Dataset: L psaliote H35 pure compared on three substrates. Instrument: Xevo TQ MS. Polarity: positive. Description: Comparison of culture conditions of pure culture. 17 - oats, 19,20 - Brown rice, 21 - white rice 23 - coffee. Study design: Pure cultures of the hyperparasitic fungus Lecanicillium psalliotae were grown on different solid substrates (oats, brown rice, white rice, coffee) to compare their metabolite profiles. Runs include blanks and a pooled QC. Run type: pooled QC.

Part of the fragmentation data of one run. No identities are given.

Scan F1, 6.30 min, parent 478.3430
> 461.3631 100
> 460.3575 74
> 462.3668 36
> 445.3110 24
> 401.3245 22
> 138.0902 21
> 319.1733 19
> 432.3617 17
> 401.3039 13
> 446.3101 13

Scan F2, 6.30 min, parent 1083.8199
> 760.6096 100
> 761.6118 64
> 969.6682 39
> 970.6781 21
> 498.3846 16
> 762.6127 10
> 498.3635 10
> 1040.7435 9
> 1041.7418 7
> 971.6772 6

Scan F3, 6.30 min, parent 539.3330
> 160.0761 100
> 133.0860 50
> 521.3377 50
> 522.4009 35
> 327.2081 32
> 479.3474 23
> 409.2809 21
> 177.1182 20

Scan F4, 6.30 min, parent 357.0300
> 341.0224 100
> 315.2243 88
> 268.9958 45
> 177.1626 35
> 174.1121 33
> 179.0207 31
> 268.0148 30
> 133.0951 29
> 267.9951 29
> 207.1073 28

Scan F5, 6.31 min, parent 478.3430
> 445.3112 100
> 401.3207 87
> 319.1736 84
> 461.3615 74
> 200.1315 59
> 446.3145 54
> 402.3235 50
> 275.1759 49
> 460.3499 38
> 320.1657 37

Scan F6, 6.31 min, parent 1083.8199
> 760.6079 100
> 761.6105 56
> 969.6783 52
> 498.3810 34
> 970.6711 17
> 762.6137 15
> 1040.7539 13
> 970.7128 13
> 952.6558 10
> 499.3684 10

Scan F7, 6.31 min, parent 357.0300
> 315.2289 100
> 341.0162 53
> 269.0053 44
> 268.0020 31
> 357.0306 30
> 177.0865 29
> 297.2529 26
> 245.2007 25
> 316.2348 23
> 286.0016 19

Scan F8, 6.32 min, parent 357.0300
> 315.2323 100
> 316.2372 28
> 341.0177 17
> 310.1654 11
> 275.1704 11
> 342.2678 11
> 295.2222 10
> 300.0830 10
> 290.2451 9
> 317.2396 9

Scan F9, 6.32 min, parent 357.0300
> 315.2332 100
> 341.0240 38
> 316.2374 36
> 342.2662 13
> 296.2525 12
> 340.9964 11
> 165.0923 11
> 268.0057 10
> 191.1025 10
> 251.1515 10

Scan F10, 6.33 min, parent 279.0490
> 201.0465 100
> 183.0802 34
> 157.0658 33
> 209.0977 29
> 223.1066 23
> 202.0533 18
> 169.0644 14
> 171.0821 14
> 261.2597 13
> 197.1000 13

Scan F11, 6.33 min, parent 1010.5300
> 634.1515 100
> 520.0891 48
> 616.1452 31
> 635.1553 25
> 636.1478 18
> 521.0916 14
> 602.1200 9
> 636.1893 7
> 617.1486 6
> 635.1934 6

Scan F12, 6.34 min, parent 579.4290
> 279.1739 100
> 561.4330 75
> 149.0451 45
> 341.0168 41
> 400.9901 41
> 133.0677 36
> 474.9983 33
> 145.0636 33
> 147.0684 30
> 562.4214 24

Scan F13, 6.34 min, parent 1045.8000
> 736.6072 100
> 737.6096 42
> 945.6747 22
> 722.5961 13
> 946.6807 12
> 738.6177 9
> 474.3750 6
> 723.5978 6
> 931.6614 4
> 1002.6985 4

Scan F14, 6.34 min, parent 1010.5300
> 634.1389 100
> 635.1474 95
> 634.1678 88
> 520.1008 46
> 540.5345 27
> 635.1730 26
> 750.3676 25
> 520.0701 24
> 616.1204 21
> 574.1206 20

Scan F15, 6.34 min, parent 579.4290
> 279.1750 100
> 474.9978 63
> 145.0664 57
> 561.4451 50
> 341.0126 38
> 348.1819 33
> 221.0785 33
> 147.0650 32
> 476.0045 31
> 562.4373 31

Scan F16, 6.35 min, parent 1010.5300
> 634.1684 100
> 540.5386 76
> 520.0822 55
> 635.1450 27
> 418.1835 25
> 991.4594 22
> 760.5828 22
> 617.1379 21
> 867.4416 20
> 616.1632 20

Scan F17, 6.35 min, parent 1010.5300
> 634.1616 100
> 635.1714 48
> 463.2719 38
> 520.0936 35
> 618.1619 29
> 108.0481 28
> 1008.7955 26
> 634.1295 24
> 633.2160 24
> 571.3687 23

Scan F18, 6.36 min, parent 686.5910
> 686.5871 100
> 667.6410 9
> 282.2802 4
> 283.2794 3
> 668.5729 2
> 668.6453 2
> 301.2931 2
> 264.2737 1
> 666.6364 1
> 649.6193 1

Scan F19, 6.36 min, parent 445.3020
> 409.3079 100
> 285.1846 42
> 410.3150 33
> 427.3175 27
> 189.0919 25
> 381.3133 19
> 283.1684 18
> 429.3716 16
> 165.0912 15
> 339.2317 14

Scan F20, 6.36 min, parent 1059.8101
> 736.6075 100
> 737.6105 38
> 945.6755 22
> 946.6793 11
> 738.6125 8
> 474.3785 7
> 947.6797 6
> 1016.7380 5
> 928.6533 3
> 722.5880 2

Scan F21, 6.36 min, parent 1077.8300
> 736.6072 100
> 737.6082 45
> 963.6853 32
> 977.7003 22
> 964.6890 20
> 738.6118 14
> 978.7034 12
> 1034.7428 10
> 474.3777 9
> 1035.7616 7

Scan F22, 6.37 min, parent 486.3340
> 449.3015 100
> 315.2312 49
> 447.3087 20
> 191.1066 12
> 448.3094 11
> 149.1354 9
> 316.2270 9
> 219.2118 7
> 109.0655 6
> 316.2469 5

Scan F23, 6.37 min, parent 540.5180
> 266.2846 100
> 522.5254 58
> 284.2958 45
> 523.5300 22
> 267.2841 15
> 285.2960 9
> 133.0855 6
> 302.3006 5
> 524.5258 4
> 302.3183 4

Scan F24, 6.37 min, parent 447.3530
> 409.3107 100
> 410.3104 19
> 429.3751 16
> 181.0880 7
> 165.0910 7
> 285.1848 5
> 381.2762 4
> 207.0355 4
> 283.1665 3
> 343.0228 3

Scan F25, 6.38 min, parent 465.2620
> 356.2301 100
> 379.2928 52
> 425.3023 33
> 448.3062 27
> 239.1447 23
> 436.2799 20
> 422.3193 18
> 409.3158 18
> 341.1865 18
> 380.2975 15

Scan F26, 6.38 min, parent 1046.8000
> 736.6086 100
> 945.6802 37
> 710.5918 35
> 737.6103 31
> 946.6799 26
> 711.5945 22
> 474.3777 18
> 947.6931 11
> 594.1664 10
> 1002.7253 8

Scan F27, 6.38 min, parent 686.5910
> 686.5881 100
> 667.6443 41
> 668.6428 14
> 282.2772 12
> 291.1342 10
> 273.1232 8
> 649.6320 5
> 666.6428 5
> 667.4434 4
> 283.2868 4

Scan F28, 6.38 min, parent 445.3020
> 341.0177 100
> 429.3728 57
> 165.0909 49
> 207.0322 33
> 181.0858 28
> 409.3113 27
> 429.0877 26
> 160.0795 24
> 223.0636 20
> 427.3460 18

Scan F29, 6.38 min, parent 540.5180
> 266.2849 100
> 522.5255 60
> 284.2979 54
> 133.0870 26
> 523.5217 16
> 523.5463 15
> 267.2807 13
> 285.3022 11
> 481.3335 8
> 302.3091 8

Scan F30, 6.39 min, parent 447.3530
> 341.0177 100
> 409.3099 73
> 207.0318 62
> 342.0189 39
> 223.0627 38
> 165.0911 34
> 429.0823 31
> 429.3697 26
> 343.0143 24
> 181.0851 21

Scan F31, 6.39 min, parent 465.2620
> 379.2978 100
> 450.3404 85
> 407.2918 76
> 425.2998 69
> 427.3253 65
> 425.3177 64
> 448.3471 60
> 423.2820 60
> 418.2718 53
> 281.1532 52

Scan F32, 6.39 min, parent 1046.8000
> 737.6133 100
> 736.6201 96
> 710.5928 78
> 474.3889 48
> 736.5878 43
> 1016.7228 38
> 711.5972 38
> 946.6980 36
> 902.6357 28
> 712.5997 28

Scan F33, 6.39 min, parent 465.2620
> 425.3148 100
> 424.3283 59
> 426.3256 54
> 436.2987 43
> 405.2794 42
> 423.2900 42
> 427.3134 39
> 345.0149 34
> 179.1454 32
> 339.2845 32

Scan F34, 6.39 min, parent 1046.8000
> 736.6201 100
> 710.5932 73
> 737.6100 59
> 946.6808 50
> 724.6239 42
> 736.5789 40
> 711.5947 32
> 945.6628 28
> 724.5978 26
> 725.6005 20

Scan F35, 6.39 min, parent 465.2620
> 437.3097 100
> 356.2313 69
> 184.1333 69
> 425.2978 62
> 427.3178 60
> 437.2776 58
> 448.3179 53
> 163.1460 49
> 448.3449 48
> 391.3015 47

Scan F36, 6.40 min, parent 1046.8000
> 724.6130 100
> 736.6014 80
> 710.6047 65
> 737.6068 61
> 710.5732 59
> 945.6894 59
> 736.6317 49
> 725.6217 36
> 653.1572 34
> 934.6908 27

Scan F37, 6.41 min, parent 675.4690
> 675.4658 100
> 674.4073 3
> 675.3972 2
> 674.4543 1
> 675.5822 1
> 674.5757 1
> 675.7769 1

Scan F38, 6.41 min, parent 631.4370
> 631.4408 100
> 631.5081 2

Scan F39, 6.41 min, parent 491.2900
> 449.3018 100
> 450.3064 46
> 451.3196 18
> 453.2917 14
> 452.3085 4
> 451.3426 3
> 453.3226 3
> 452.3520 3
> 473.3359 3
> 314.0889 2

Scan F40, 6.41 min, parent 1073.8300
> 736.6059 100
> 737.6108 44
> 928.6481 15
> 1041.7295 11
> 750.6271 9
> 738.6153 7
> 1042.7418 7
> 929.6503 7
> 474.3798 6
> 751.6249 5

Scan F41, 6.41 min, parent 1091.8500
> 736.6074 100
> 491.3177 58
> 737.6124 54
> 977.7031 27
> 978.6863 17
> 978.7258 15
> 377.3233 15
> 750.6284 12
> 626.3829 12
> 474.3907 8

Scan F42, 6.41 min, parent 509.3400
> 467.3133 100
> 476.3463 25
> 329.2595 24
> 470.3630 21
> 452.3536 14
> 479.2874 13
> 470.3438 12
> 468.3258 11
> 494.3781 9
> 494.3577 9

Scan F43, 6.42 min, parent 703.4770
> 685.4616 100
> 703.4771 74
> 686.4644 74
> 685.4332 67
> 377.3212 63
> 662.3789 39
> 152.0596 36
> 378.3223 30
> 291.1310 28
> 273.1244 25

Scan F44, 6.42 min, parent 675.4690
> 675.4678 100
> 300.1425 3
> 281.1917 2
> 281.2114 2
> 422.3229 2
> 660.6177 2
> 634.3621 2
> 375.3094 2
> 635.3522 1
> 633.4194 1

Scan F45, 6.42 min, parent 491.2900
> 449.3031 100
> 450.3039 45
> 451.3257 10
> 451.2973 9
> 453.3015 9
> 473.3609 5
> 452.3225 3
> 451.2817 3
> 476.3458 2
> 459.2673 2

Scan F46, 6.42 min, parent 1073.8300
> 736.6091 100
> 737.6113 38
> 750.6227 20
> 1041.7341 14
> 928.6508 13
> 738.6208 10
> 751.6313 10
> 474.3824 9
> 355.0709 8
> 929.6572 7

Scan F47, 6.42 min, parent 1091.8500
> 736.6094 100
> 977.6946 35
> 737.5908 29
> 978.6880 23
> 737.6309 20
> 750.6262 17
> 548.1521 14
> 250.0668 13
> 991.7096 12
> 514.1454 10

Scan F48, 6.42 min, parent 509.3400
> 467.3097 100
> 476.3471 79
> 469.3790 77
> 470.3625 60
> 479.2725 59
> 453.3585 48
> 494.3535 46
> 312.1939 34
> 480.2665 34
> 452.3416 33

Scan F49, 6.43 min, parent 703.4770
> 703.4836 100
> 152.0580 73
> 378.3332 73
> 685.4542 56
> 253.1958 45
> 145.1018 38
> 605.3954 35
> 432.2064 33
> 367.1849 31
> 685.4788 30

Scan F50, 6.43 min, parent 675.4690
> 675.4647 100
> 634.3510 17
> 281.1905 16
> 657.4218 12
> 505.0927 12
> 320.2818 11
> 362.2070 11
> 590.3593 11
> 644.4977 11
> 502.0489 9

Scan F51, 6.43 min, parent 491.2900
> 449.3033 100
> 450.3065 42
> 283.2582 7
> 451.3456 5
> 451.3162 5
> 353.1519 3
> 476.3599 3
> 449.0693 2
> 453.2845 2
> 452.3152 2

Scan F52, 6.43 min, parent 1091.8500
> 736.6100 100
> 145.1004 38
> 977.7051 30
> 1073.5295 30
> 1075.7134 24
> 991.6994 21
> 1073.8165 21
> 978.7394 18
> 482.2739 18
> 737.5972 18

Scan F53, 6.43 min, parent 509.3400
> 195.1172 100
> 467.3133 99
> 283.1781 76
> 376.3178 60
> 175.0860 55
> 402.9936 54
> 495.3280 53
> 494.3685 49
> 494.4443 49
> 467.3445 46

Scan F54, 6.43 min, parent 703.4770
> 662.3776 100
> 424.3283 76
> 270.0723 66
> 253.1846 61
> 301.3002 60
> 684.6099 59
> 281.0480 51
> 438.3290 51
> 307.1021 50
> 688.6301 50

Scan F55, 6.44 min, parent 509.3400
> 467.3105 100
> 479.3640 75
> 492.3296 34
> 469.3861 30
> 479.3022 30
> 362.1293 30
> 160.0791 26
> 436.1843 24
> 452.3249 24
> 492.3600 23

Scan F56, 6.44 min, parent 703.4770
> 703.4834 100
> 184.0744 76
> 417.0336 76
> 292.1596 72
> 355.0714 70
> 661.3813 65
> 283.0589 57
> 488.0914 54
> 575.5176 53
> 327.1048 49

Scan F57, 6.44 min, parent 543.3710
> 384.3237 100
> 384.3401 83
> 387.3059 49
> 121.0995 45
> 398.3234 44
> 525.4424 44
> 130.0894 43
> 528.3389 42
> 420.1974 39
> 192.0873 37

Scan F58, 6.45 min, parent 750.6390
> 213.1343 100
> 721.3984 72
> 342.1481 69
> 374.0692 69
> 495.3546 69
> 714.5906 63
> 375.3201 60
> 633.2997 60
> 717.4947 55
> 177.0534 53

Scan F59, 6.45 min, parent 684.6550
> 666.6409 100
> 667.6382 51
> 282.2795 31
> 648.6381 18
> 668.6449 14
> 283.2860 13
> 300.2937 12
> 264.2714 9
> 648.6088 7
> 630.6361 6

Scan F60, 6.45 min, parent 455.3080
> 391.3028 100
> 202.1466 51
> 421.3110 49
> 235.1317 46
> 331.1955 42
> 392.2985 40
> 391.3200 36
> 441.3339 36
> 392.3205 35
> 257.1562 34

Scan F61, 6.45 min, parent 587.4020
> 281.1521 100
> 145.0696 91
> 529.3135 79
> 159.1152 69
> 400.3317 69
> 359.1157 69
> 550.3174 69
> 548.3194 65
> 556.3817 65
> 561.4396 63

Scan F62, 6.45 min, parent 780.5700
> 597.4843 100
> 184.0743 69
> 722.4818 51
> 721.4874 48
> 598.4826 27
> 723.4837 25
> 721.4553 24
> 575.5023 20
> 722.4533 15
> 599.4905 12

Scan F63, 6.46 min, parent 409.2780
> 393.3163 100
> 191.1068 70
> 173.0969 45
> 394.3186 33
> 175.1126 23
> 215.1431 16
> 213.1280 10
> 192.1100 9
> 231.1385 8
> 323.2350 8

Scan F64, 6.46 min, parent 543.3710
> 384.3196 100
> 526.3936 44
> 526.3567 39
> 387.1502 37
> 285.2992 35
> 413.3383 33
> 283.0760 32
> 505.2830 28
> 508.3739 28
> 144.0910 28

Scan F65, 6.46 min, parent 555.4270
> 279.1764 100
> 281.1885 78
> 145.0656 62
> 160.0766 49
> 263.1785 42
> 253.1998 26
> 187.1535 21
> 277.1706 21
> 291.1726 20
> 235.1443 20

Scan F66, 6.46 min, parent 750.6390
> 732.5897 100
> 622.3502 92
> 291.2250 79
> 185.0038 76
> 324.0334 76
> 562.3264 75
> 263.0620 73
> 719.4696 66
> 323.2022 65
> 718.2277 65

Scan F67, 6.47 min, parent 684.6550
> 666.6418 100
> 667.6418 61
> 282.2775 31
> 648.6349 28
> 300.2885 17
> 264.2728 9
> 264.2590 8
> 252.2658 8
> 384.3901 7
> 684.6505 6

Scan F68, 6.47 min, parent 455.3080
> 455.3063 100
> 139.0497 35
> 401.2278 30
> 341.2035 28
> 202.1461 27
> 423.3158 24
> 255.2046 24
> 413.2917 22
> 339.2636 22
> 267.1723 19

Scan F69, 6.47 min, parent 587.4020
> 570.4349 100
> 295.1692 99
> 411.2946 91
> 528.4096 69
> 271.2088 67
> 556.1466 65
> 458.2819 64
> 377.3330 62
> 378.3377 59
> 512.2688 58

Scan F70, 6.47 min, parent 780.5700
> 184.0726 100
> 377.3191 42
> 341.0952 32
> 505.2775 18
> 342.1076 15
> 341.1162 14
> 620.4905 12
> 747.3455 11
> 445.3134 11
> 763.5303 11

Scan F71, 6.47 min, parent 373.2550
> 293.2261 100
> 251.1786 75
> 183.1159 50
> 253.1969 47
> 199.1514 34
> 355.0692 28
> 227.1807 28
> 311.2814 27
> 297.2550 26
> 279.2177 24

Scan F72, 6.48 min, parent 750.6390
> 466.1906 100
> 708.4301 83
> 177.0636 81
> 461.2225 75
> 551.3365 71
> 125.0785 69
> 453.1815 61
> 482.3866 59
> 732.5616 59
> 177.0396 57

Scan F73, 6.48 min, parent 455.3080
> 401.2267 100
> 411.3257 90
> 423.2849 54
> 281.1471 37
> 300.1676 36
> 346.1630 34
> 402.2204 32
> 341.1973 31
> 161.0929 31
> 395.3291 30

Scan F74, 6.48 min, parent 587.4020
> 587.3975 100
> 270.1228 38
> 343.2412 38
> 133.1031 37
> 252.1102 33
> 464.3275 29
> 470.3323 28
> 479.3537 28
> 193.0500 27
> 359.1946 27

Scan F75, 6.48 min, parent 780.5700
> 184.0737 100
> 377.3248 25
> 125.0004 22
> 387.1977 20
> 622.4729 12
> 341.0928 12
> 733.3982 12
> 327.0809 11
> 373.0510 10
> 161.1306 9

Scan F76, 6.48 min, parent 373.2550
> 293.2244 100
> 251.1819 79
> 253.1945 55
> 251.1704 37
> 183.1169 33
> 283.2417 30
> 252.1881 27
> 307.2430 27
> 157.1004 23
> 185.1321 21

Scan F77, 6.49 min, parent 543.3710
> 191.0813 100
> 470.2914 89
> 193.1983 71
> 277.1351 71
> 526.3355 66
> 347.1577 63
> 285.3068 58
> 373.2037 55
> 418.2112 52
> 419.2111 49

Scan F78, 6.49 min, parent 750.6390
> 522.8368 100
> 185.1376 64
> 373.1373 58
> 406.2720 47
> 474.3804 47
> 356.1899 39
> 471.3447 38
> 615.4852 38
> 690.5618 38
> 497.3306 37

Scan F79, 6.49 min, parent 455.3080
> 411.3242 100
> 161.0913 29
> 412.3328 28
> 425.3123 17
> 401.2294 16
> 287.2071 14
> 161.1318 13
> 351.2688 10
> 142.1224 10
> 228.1463 9

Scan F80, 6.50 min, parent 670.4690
> 670.4648 100
> 631.3950 3
> 415.2500 3
> 639.4435 3
> 487.3132 3
> 566.4029 2
> 138.0485 2
> 628.4100 2
> 567.4248 2
> 377.3217 2

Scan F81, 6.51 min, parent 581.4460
> 581.4539 100
> 552.3084 29
> 541.3325 16
> 281.1929 14
> 563.4422 10
> 282.1848 10
> 511.6944 10
> 472.3065 9
> 564.3873 9
> 253.1915 8

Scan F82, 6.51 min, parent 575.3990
> 368.1001 100
> 249.1198 95
> 195.1158 34
> 559.4127 29
> 407.2720 28
> 455.2993 26
> 317.2552 24
> 109.1025 23
> 233.2310 22
> 200.1097 21

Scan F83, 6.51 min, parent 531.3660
> 493.3226 100
> 492.3253 22
> 513.3741 20
> 189.0439 19
> 493.2650 19
> 491.3114 18
> 433.2986 16
> 514.3434 14
> 372.6564 13
> 440.3472 13

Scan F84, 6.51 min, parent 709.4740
> 709.4694 100
> 560.4254 4
> 694.4783 4
> 691.4488 3
> 437.2192 3
> 693.4651 3
> 707.4849 3
> 251.1344 3
> 692.4913 3
> 438.2250 3

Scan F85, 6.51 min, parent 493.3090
> 460.3575 100
> 214.1407 27
> 478.3724 22
> 453.3520 22
> 81.0744 21
> 89.0614 21
> 333.2821 19
> 474.3412 19
> 451.3026 18
> 152.0910 18

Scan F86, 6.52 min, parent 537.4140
> 281.1922 100
> 282.1935 34
> 147.1183 27
> 147.0817 14
> 119.0857 9
> 239.1433 9
> 253.1981 8
> 187.1135 7
> 105.0714 7
> 253.1553 6

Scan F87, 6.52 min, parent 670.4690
> 670.4684 100
> 454.6818 17
> 652.3749 17
> 552.1852 12
> 608.4470 12
> 309.2508 12
> 337.2195 12
> 149.0426 11
> 264.0582 10
> 391.2959 10

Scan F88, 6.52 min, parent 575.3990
> 422.3070 100
> 135.0466 96
> 134.0717 83
> 537.3469 82
> 152.0714 81
> 85.0295 74
> 380.2681 70
> 120.0949 69
> 135.0830 68
> 259.2150 64

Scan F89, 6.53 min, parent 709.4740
> 709.4665 100
> 340.2982 9
> 481.4315 8
> 693.4578 7
> 195.1240 6
> 290.1682 6
> 680.5909 5
> 650.5474 5
> 693.5714 4
> 577.4353 4

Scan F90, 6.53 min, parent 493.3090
> 460.3585 100
> 283.1728 34
> 451.3063 32
> 89.0599 29
> 453.3477 27
> 133.0905 24
> 451.3419 23
> 85.1090 22
> 391.2914 22
> 476.3552 20

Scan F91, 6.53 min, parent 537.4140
> 281.1897 100
> 147.1190 32
> 282.1932 30
> 119.0870 13
> 147.0784 12
> 263.1801 10
> 173.0997 10
> 253.1959 7
> 497.3232 6
> 497.3000 6

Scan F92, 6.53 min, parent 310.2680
> 270.2809 100
> 293.2721 85
> 269.1825 62
> 69.0671 60
> 107.0859 59
> 93.0768 57
> 268.9722 56
> 277.3154 52
> 267.1748 51
> 295.1594 50

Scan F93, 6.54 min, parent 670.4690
> 177.1194 100
> 160.0777 72
> 452.2765 65
> 118.0395 59
> 629.4185 53
> 398.2151 53
> 163.0827 52
> 668.6550 52
> 329.1310 51
> 149.1307 50

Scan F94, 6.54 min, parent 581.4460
> 581.4415 100
> 567.3408 29
> 471.3047 29
> 199.1083 25
> 211.1479 23
> 283.2577 22
> 281.1913 18
> 240.0930 18
> 377.2694 18
> 203.1075 15

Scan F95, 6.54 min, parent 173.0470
> 133.0622 100
> 131.0520 89
> 128.0434 87
> 151.0252 77
> 145.0690 72
> 129.1348 69
> 118.0679 50
> 92.1166 42
> 129.0678 39
> 146.0618 37

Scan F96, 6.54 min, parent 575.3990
> 474.9955 100
> 558.3666 85
> 278.1615 71
> 194.0787 70
> 299.2319 69
> 537.3250 63
> 560.3514 56
> 557.3992 55
> 561.2947 46
> 288.1732 45

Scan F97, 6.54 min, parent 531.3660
> 493.2881 100
> 493.3251 48
> 491.3147 47
> 490.3114 46
> 498.2427 44
> 393.2204 41
> 378.1965 37
> 266.1689 35
> 444.3490 32
> 260.2437 28

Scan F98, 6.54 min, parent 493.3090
> 476.3533 100
> 451.3166 84
> 236.1585 42
> 476.9976 42
> 133.0869 40
> 191.0723 36
> 373.2782 32
> 460.3600 32
> 239.1482 30
> 173.0957 29

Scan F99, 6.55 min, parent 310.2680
> 170.0844 100
> 169.0620 94
> 293.2823 92
> 251.1779 65
> 276.2753 53
> 268.1911 50
> 111.1218 45
> 271.2896 45
> 268.9764 43
> 268.9958 43

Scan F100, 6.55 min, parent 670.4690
> 263.0541 100
> 377.3181 72
> 570.3948 67
> 498.3592 64
> 379.3253 57
> 640.4969 49
> 319.0872 48
> 245.2306 47
> 269.2299 46
> 393.2994 45

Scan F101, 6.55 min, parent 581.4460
> 581.4525 100
> 377.3194 30
> 327.2397 29
> 539.3459 26
> 404.2393 24
> 412.3192 22
> 527.3649 22
> 161.1333 21
> 133.0877 20
> 356.1928 18

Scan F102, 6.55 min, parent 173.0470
> 145.0997 100
> 117.0640 52
> 133.0642 45
> 130.0793 45
> 121.1014 43
> 156.0580 39
> 149.0546 35
> 159.1072 30
> 81.0350 29
> 130.0678 28

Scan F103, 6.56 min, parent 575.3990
> 311.2905 100
> 557.4026 99
> 279.2226 94
> 265.1922 93
> 181.0945 91
> 163.1465 81
> 417.6890 75
> 380.1554 72
> 540.3369 71
> 560.3979 71

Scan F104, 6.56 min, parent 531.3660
> 445.0540 100
> 491.3134 80
> 493.3341 71
> 389.2294 60
> 290.1604 59
> 489.2992 57
> 172.1292 55
> 459.2869 55
> 250.1646 48
> 448.3411 46

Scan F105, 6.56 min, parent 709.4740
> 354.2944 100
> 137.1307 90
> 390.2967 88
> 707.5164 85
> 377.3033 82
> 648.6261 81
> 276.2868 78
> 173.0783 74
> 652.6151 74
> 676.4793 68

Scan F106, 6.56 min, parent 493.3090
> 451.3261 100
> 452.3243 79
> 283.1822 65
> 451.3089 55
> 493.3077 53
> 475.0097 49
> 133.0869 45
> 455.3452 44
> 460.3552 40
> 238.1586 39

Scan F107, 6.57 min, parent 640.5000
> 640.5016 100
> 277.1608 42
> 309.1839 27
> 249.1647 23
> 621.4883 21
> 589.4567 18
> 249.1259 16
> 295.1679 16
> 278.1610 13
> 622.4949 13

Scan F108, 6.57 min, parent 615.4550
> 615.4587 100
> 337.2348 12
> 577.4370 5
> 577.4094 5
> 575.4055 4
> 338.2333 4
> 335.2189 2
> 335.2003 2
> 597.4657 2
> 340.3105 2

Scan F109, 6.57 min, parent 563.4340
> 281.1896 100
> 491.2772 57
> 185.0972 25
> 523.3018 22
> 282.1883 22
> 173.0947 20
> 525.3437 18
> 429.3723 17
> 282.2026 16
> 460.9478 13

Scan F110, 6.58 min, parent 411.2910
> 393.3130 100
> 287.1962 66
> 355.0671 53
> 285.1888 36
> 353.2875 35
> 392.3126 28
> 255.1743 28
> 267.1698 27
> 246.1429 27
> 285.1733 26

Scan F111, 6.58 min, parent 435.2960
> 228.1737 100
> 404.3039 100
> 405.3090 95
> 279.1737 89
> 239.1510 86
> 420.3008 66
> 294.1724 64
> 197.1351 62
> 280.1754 60
> 367.3048 56

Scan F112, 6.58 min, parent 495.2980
> 480.3811 100
> 236.1469 85
> 478.3623 63
> 89.0615 59
> 463.3189 55
> 453.3451 49
> 478.2971 44
> 438.3122 33
> 462.3626 33
> 477.3415 30

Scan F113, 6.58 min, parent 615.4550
> 577.4217 100
> 337.2322 86
> 576.4269 47
> 575.3952 43
> 238.1668 41
> 575.4185 33
> 597.4682 30
> 312.1913 29
> 596.4139 27
> 281.1849 25

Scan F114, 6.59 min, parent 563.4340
> 491.2735 100
> 523.3389 80
> 462.2850 61
> 523.2993 53
> 281.1801 47
> 499.3666 39
> 525.3546 37
> 281.1978 37
> 410.3315 32
> 173.1366 24

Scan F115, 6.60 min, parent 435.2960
> 393.3058 100
> 404.3042 97
> 405.3084 97
> 403.3012 97
> 310.1916 90
> 309.1826 76
> 277.1616 72
> 365.2825 60
> 406.3170 56
> 279.1684 50

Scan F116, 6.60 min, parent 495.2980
> 438.2997 100
> 283.1710 56
> 133.0893 31
> 481.2229 30
> 480.3658 29
> 262.1015 25
> 495.2935 23
> 480.3936 22
> 480.3429 20
> 151.0960 19

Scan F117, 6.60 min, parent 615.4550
> 575.4003 100
> 577.4133 81
> 337.2392 80
> 337.2265 78
> 199.1500 41
> 279.1808 25
> 613.4692 22
> 358.2083 21
> 280.1853 21
> 217.1257 21

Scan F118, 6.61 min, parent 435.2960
> 405.3114 100
> 403.2932 67
> 421.3075 64
> 393.3167 59
> 197.1362 58
> 279.1704 56
> 404.3045 55
> 251.1810 51
> 309.1847 42
> 365.2834 40
